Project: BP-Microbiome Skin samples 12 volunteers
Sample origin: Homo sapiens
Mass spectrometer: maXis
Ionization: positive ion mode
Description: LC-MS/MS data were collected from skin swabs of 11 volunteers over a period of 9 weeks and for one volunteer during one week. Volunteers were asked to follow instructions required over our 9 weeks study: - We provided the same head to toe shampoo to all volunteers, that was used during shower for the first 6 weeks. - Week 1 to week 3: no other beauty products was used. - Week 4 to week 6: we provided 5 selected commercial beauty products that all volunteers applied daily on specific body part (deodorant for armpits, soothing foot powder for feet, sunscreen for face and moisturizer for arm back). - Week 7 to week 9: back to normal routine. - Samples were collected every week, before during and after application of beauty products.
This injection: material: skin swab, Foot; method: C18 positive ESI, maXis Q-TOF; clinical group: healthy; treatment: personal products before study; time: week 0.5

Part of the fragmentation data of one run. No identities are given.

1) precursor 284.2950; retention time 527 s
97.107 | 13
204.902 | 11
210.884 | 14
224.024 | 15
230.868 | 16
243.884 | 18
247.881 | 14
251.913 | 11
279.895 | 15
284.298 | 100

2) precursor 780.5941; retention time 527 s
117.093 | 70
233.172 | 76
253.224 | 72
283.265 | 100
309.277 | 77
311.307 | 96
315.301 | 78
447.977 | 72
778.571 | 72
780.586 | 71

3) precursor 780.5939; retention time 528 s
115.111 | 75
173.151 | 99
183.215 | 79
214.151 | 76
279.236 | 75
283.260 | 100
387.301 | 72
485.379 | 78
778.778 | 78
780.586 | 97

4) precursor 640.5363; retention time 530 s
91.055 | 72
133.080 | 100
169.192 | 55
177.113 | 56
182.892 | 50
184.139 | 57
233.176 | 71
341.317 | 50
623.506 | 64
637.146 | 59

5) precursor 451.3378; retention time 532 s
90.979 | 53
97.097 | 57
133.084 | 54
147.113 | 47
218.168 | 65
234.181 | 46
252.869 | 50
326.834 | 51
405.362 | 50
451.340 | 100

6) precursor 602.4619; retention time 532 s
90.922 | 76
169.195 | 73
183.177 | 73
184.890 | 77
348.798 | 84
411.775 | 77
437.432 | 76
506.655 | 89
507.667 | 70
529.802 | 100

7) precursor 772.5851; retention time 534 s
115.111 | 49
173.153 | 100
214.156 | 39
233.188 | 41
299.242 | 46
299.751 | 63
347.282 | 51
367.316 | 38
422.347 | 38
768.527 | 50

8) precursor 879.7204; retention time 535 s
182.089 | 13
281.249 | 15
429.000 | 13
451.358 | 100
451.409 | 12
452.358 | 35
452.719 | 12
469.366 | 18
470.364 | 24
879.720 | 17

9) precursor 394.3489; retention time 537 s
86.101 | 23
117.058 | 19
176.040 | 19
209.077 | 20
210.122 | 18
226.946 | 16
322.256 | 22
323.258 | 18
379.299 | 20
394.348 | 100

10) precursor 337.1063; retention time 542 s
82.948 | 39
150.959 | 35
151.013 | 55
184.882 | 38
204.921 | 29
227.120 | 40
251.108 | 37
304.300 | 44
335.218 | 32
337.106 | 100

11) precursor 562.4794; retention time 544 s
90.986 | 64
110.076 | 65
149.024 | 62
213.066 | 64
228.215 | 60
282.829 | 57
305.179 | 60
350.858 | 62
527.494 | 57
562.477 | 100

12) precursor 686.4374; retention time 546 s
133.087 | 20
208.922 | 23
327.080 | 16
327.202 | 19
371.795 | 17
378.251 | 17
399.250 | 17
554.388 | 22
641.998 | 18
686.434 | 100

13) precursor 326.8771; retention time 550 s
90.978 | 88
118.971 | 58
158.963 | 100
209.915 | 50
215.888 | 60
230.886 | 60
261.894 | 76
263.900 | 47
281.922 | 50
296.870 | 47

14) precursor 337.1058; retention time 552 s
127.031 | 40
135.004 | 28
177.163 | 33
199.084 | 33
200.867 | 29
251.074 | 35
267.100 | 34
318.174 | 29
320.291 | 34
337.102 | 100

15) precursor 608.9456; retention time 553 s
115.114 | 81
168.039 | 60
173.153 | 100
175.134 | 51
269.712 | 49
307.200 | 51
339.238 | 54
423.836 | 55
606.505 | 94
608.954 | 90

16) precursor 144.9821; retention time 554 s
86.073 | 21
91.056 | 21
103.953 | 52
121.967 | 100
123.962 | 16
144.981 | 71

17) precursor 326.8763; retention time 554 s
82.944 | 47
90.977 | 100
115.077 | 36
141.986 | 27
158.964 | 82
245.881 | 24
252.913 | 33
256.900 | 31
296.144 | 25
302.919 | 38

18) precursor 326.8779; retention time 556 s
90.977 | 45
158.962 | 100
162.909 | 41
215.160 | 45
252.907 | 42
256.882 | 50
279.911 | 41
281.897 | 49
307.238 | 41
325.198 | 48

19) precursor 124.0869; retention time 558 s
107.064 | 11
124.086 | 100

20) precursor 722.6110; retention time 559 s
89.070 | 18
255.233 | 100
270.254 | 19
283.266 | 40
314.250 | 22
342.772 | 29
492.738 | 19
668.108 | 26
720.632 | 46
722.611 | 39

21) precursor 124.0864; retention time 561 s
123.093 | 23
124.035 | 8
124.087 | 100
124.124 | 7

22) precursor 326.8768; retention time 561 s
90.976 | 100
158.963 | 68
167.992 | 41
233.901 | 37
245.872 | 40
254.915 | 41
261.893 | 37
279.905 | 61
286.905 | 37
293.172 | 38

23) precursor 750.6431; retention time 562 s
95.084 | 30
133.086 | 26
269.248 | 37
283.266 | 100
283.313 | 31
284.268 | 39
556.772 | 24
709.375 | 27
748.586 | 33
750.647 | 70

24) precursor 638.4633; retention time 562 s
115.114 | 63
173.153 | 65
214.153 | 78
241.196 | 100
272.195 | 51
289.240 | 52
301.718 | 54
397.282 | 52
627.967 | 62
638.468 | 72

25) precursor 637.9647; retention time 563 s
115.113 | 64
117.091 | 60
173.152 | 100
174.154 | 55
243.179 | 45
289.234 | 56
301.232 | 43
420.800 | 44
474.339 | 42
561.399 | 51

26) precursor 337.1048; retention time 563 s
80.947 | 44
181.122 | 42
190.906 | 28
226.958 | 44
270.983 | 49
279.053 | 42
282.144 | 40
303.306 | 39
335.182 | 17
337.105 | 100

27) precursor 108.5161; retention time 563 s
108.046 | 100

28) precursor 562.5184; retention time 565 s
98.061 | 59
104.005 | 40
218.926 | 44
252.872 | 45
263.228 | 40
280.266 | 86
298.278 | 69
315.781 | 46
324.290 | 59
562.517 | 100

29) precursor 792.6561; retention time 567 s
91.049 | 33
140.065 | 35
185.919 | 33
214.150 | 33
216.925 | 55
281.249 | 100
283.321 | 46
293.240 | 33
627.429 | 37
792.655 | 88

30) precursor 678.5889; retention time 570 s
101.060 | 30
133.098 | 30
192.914 | 31
227.206 | 41
255.233 | 100
256.237 | 30
297.288 | 31
344.782 | 33
504.422 | 31
678.587 | 65
